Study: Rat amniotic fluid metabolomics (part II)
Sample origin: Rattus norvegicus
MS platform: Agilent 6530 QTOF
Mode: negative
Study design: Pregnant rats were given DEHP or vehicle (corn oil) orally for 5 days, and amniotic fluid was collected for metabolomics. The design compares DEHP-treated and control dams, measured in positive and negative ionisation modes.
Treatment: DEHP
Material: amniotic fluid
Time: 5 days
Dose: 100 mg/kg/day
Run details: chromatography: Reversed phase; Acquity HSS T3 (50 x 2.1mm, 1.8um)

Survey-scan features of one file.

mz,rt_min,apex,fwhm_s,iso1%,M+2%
246.890,26.07,1.1e3,10,-,-
251.843,26.07,9.5e2,13,-,-
201.881,26.08,2.6e3,13,-,-
940.621,26.09,3.1e3,5,65,-
846.644,26.09,1.0e3,5,-,-
271.835,26.09,8.6e2,5,-,-
778.576,26.09,2.6e3,7,-,-
854.674,26.09,2.1e3,6,-,-
844.650,26.09,2.0e3,7,-,-
201.883,26.10,2.4e3,5,-,-
115.952,26.11,1.1e3,18,-,-
779.579,26.12,1.3e3,8,-,-
172.870,26.12,1.3e3,43,-,-
728.560,26.12,1.2e3,7,49,-
270.849,26.13,8.8e2,8,-,-
207.924,26.14,1.2e3,16,-,-
300.900,26.14,9.2e2,31,-,-
249.844,26.15,2.2e3,45,-,-
248.964,26.15,1.2e3,12,-,-
246.887,26.15,1.2e3,14,-,-
184.908,26.16,1.2e3,4,-,-
857.674,26.16,1.2e3,9,59,-
154.896,26.16,8.5e2,9,-,-
189.912,26.17,9.4e2,17,-,-
199.851,26.18,2.3e3,36,-,-
372.898,26.18,1.1e3,5,-,-
268.857,26.18,1.1e3,16,-,-
270.853,26.19,1.1e3,10,-,-
269.841,26.20,1.0e3,13,-,-
195.812,26.20,1.0e3,5,-,-
174.875,26.20,9.5e2,14,-,-
202.865,26.21,8.8e2,19,-,-
219.836,26.22,1.1e3,25,-,-
222.844,26.22,1.1e3,18,-,-
222.841,26.24,1.0e3,18,-,-
195.850,26.25,9.3e2,6,-,-
201.880,26.27,2.8e3,9,-,-
173.930,26.27,2.7e3,7,-,-
465.305,26.27,1.4e3,45,-,-
218.959,26.28,1.2e3,27,-,-
